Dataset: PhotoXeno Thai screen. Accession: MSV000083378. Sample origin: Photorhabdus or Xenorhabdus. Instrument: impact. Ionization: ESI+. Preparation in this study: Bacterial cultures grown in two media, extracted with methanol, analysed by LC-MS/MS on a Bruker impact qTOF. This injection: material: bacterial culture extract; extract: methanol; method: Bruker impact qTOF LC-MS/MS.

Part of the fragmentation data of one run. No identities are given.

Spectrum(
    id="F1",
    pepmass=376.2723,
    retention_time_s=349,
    data={
    104.0520: 9,
    129.1015: 12,
    142.0855: 4,
    196.1336: 3,
    202.1916: 10,
    220.1679: 11,
    226.2167: 4,
    257.1972: 4,
    276.7099: 19,
    277.2113: 7,
    300.8778: 4,
    326.2437: 10,
    333.2520: 18,
    333.7542: 9,
    364.9320: 3,
    370.2730: 23,
    370.9397: 7,
    376.2762: 100
}
)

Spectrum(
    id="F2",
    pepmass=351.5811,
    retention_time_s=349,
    data={
    100.1109: 100,
    101.1137: 8,
    112.0861: 23,
    114.0901: 15,
    128.1063: 22,
    129.1016: 9,
    142.0855: 35,
    156.1017: 40,
    185.1648: 19,
    199.1804: 14,
    210.1486: 9,
    213.1598: 12,
    227.1755: 24,
    234.1837: 8,
    239.1856: 13,
    258.2288: 13,
    297.7336: 11,
    340.2589: 45
}
)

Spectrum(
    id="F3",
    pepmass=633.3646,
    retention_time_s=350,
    data={
    111.0441: 6,
    113.0591: 7,
    131.0697: 7,
    133.0854: 100,
    134.0891: 7,
    155.0694: 8,
    175.0961: 6,
    177.1119: 42,
    195.1225: 10,
    221.1377: 8,
    239.1491: 11,
    243.1222: 8,
    283.1754: 9,
    287.1491: 8,
    327.2019: 9,
    331.1757: 9,
    375.2003: 6,
    633.3682: 23
}
)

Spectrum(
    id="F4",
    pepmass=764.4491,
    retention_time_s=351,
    data={
    120.0791: 39,
    129.1005: 10,
    147.1121: 26,
    221.1292: 14,
    231.1127: 18,
    242.1867: 8,
    260.1971: 41,
    273.1245: 36,
    291.1333: 23,
    348.1537: 9,
    374.1716: 68,
    375.1757: 19,
    392.1834: 41,
    393.1850: 15,
    487.2547: 35,
    488.2596: 12,
    505.2673: 14,
    764.4515: 100
}
)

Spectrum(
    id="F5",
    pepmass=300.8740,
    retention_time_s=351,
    data={
    104.0523: 11,
    105.0685: 11,
    117.0687: 13,
    120.0792: 43,
    126.0908: 11,
    129.1015: 100,
    130.0633: 11,
    130.0846: 15,
    130.1043: 11,
    131.0844: 20,
    143.0845: 9,
    147.1127: 24,
    257.1975: 33,
    266.2035: 49,
    275.2082: 15,
    291.8843: 27,
    297.8873: 42,
    298.2206: 16
}
)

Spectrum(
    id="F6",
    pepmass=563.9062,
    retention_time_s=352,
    data={
    104.0516: 4,
    129.1014: 9,
    130.1050: 1,
    133.0852: 1,
    226.2166: 5,
    227.2199: 2,
    257.1973: 4,
    258.2022: 1,
    385.2912: 5,
    385.7946: 2,
    421.2100: 1,
    450.8105: 1,
    513.3881: 1,
    554.9035: 3,
    555.4023: 1,
    555.8976: 2,
    556.4036: 1,
    563.9097: 100
}
)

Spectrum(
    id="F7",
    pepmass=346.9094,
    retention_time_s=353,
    data={
    100.1111: 100,
    101.1139: 9,
    104.0512: 14,
    120.0816: 14,
    128.1068: 17,
    202.1917: 10,
    211.1434: 9,
    216.2042: 10,
    224.1641: 12,
    240.1781: 8,
    241.1870: 8,
    248.1968: 20,
    304.7402: 18,
    305.2413: 13,
    316.2187: 10,
    339.7673: 11,
    340.7475: 9,
    342.9869: 9
}
)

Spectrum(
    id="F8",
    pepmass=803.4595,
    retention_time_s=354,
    data={
    130.0643: 9,
    147.1121: 8,
    159.0916: 24,
    260.1392: 5,
    260.1966: 17,
    270.1232: 7,
    296.1240: 8,
    312.1341: 16,
    330.1446: 9,
    403.1972: 4,
    413.1816: 39,
    414.1847: 10,
    431.1921: 25,
    432.1953: 6,
    526.2651: 23,
    527.2682: 7,
    544.2755: 7,
    803.4617: 100
}
)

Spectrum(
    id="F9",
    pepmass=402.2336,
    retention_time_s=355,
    data={
    116.0696: 42,
    129.1015: 16,
    130.0644: 34,
    130.0855: 23,
    132.0800: 12,
    144.0648: 38,
    147.1122: 49,
    159.0916: 100,
    170.0601: 15,
    187.1442: 16,
    215.1390: 14,
    260.1969: 46,
    270.1237: 13,
    322.1948: 42,
    322.6960: 16,
    330.7076: 37,
    331.2096: 13,
    373.2807: 14
}
)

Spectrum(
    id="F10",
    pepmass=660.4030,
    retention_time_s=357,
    data={
    99.0409: 9,
    113.0582: 9,
    129.1014: 13,
    130.0639: 9,
    131.0696: 17,
    133.0858: 100,
    134.0889: 24,
    137.0581: 10,
    177.1115: 18,
    195.1216: 8,
    213.1244: 8,
    221.1402: 8,
    265.1643: 9,
    370.2693: 8,
    557.3969: 10,
    563.9156: 13,
    655.8536: 12,
    656.3723: 10
}
)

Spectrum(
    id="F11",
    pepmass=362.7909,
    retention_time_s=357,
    data={
    100.1108: 100,
    101.1143: 8,
    112.0855: 5,
    114.0902: 17,
    128.1062: 61,
    142.0853: 17,
    156.1015: 60,
    171.1491: 8,
    199.1451: 5,
    199.1807: 15,
    224.1639: 6,
    227.1763: 18,
    241.1922: 8,
    244.2132: 13,
    258.2287: 11,
    340.2603: 7,
    354.2751: 19,
    362.7943: 13
}
)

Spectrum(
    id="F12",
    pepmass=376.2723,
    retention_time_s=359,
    data={
    97.0993: 3,
    104.0517: 12,
    106.0471: 3,
    129.1016: 17,
    187.1434: 3,
    226.2164: 4,
    257.1967: 6,
    358.2279: 3,
    358.7305: 3,
    364.9292: 5,
    366.2674: 6,
    370.2727: 25,
    370.9383: 6,
    371.2686: 3,
    372.2711: 16,
    372.9402: 3,
    374.2910: 13,
    376.2756: 100
}
)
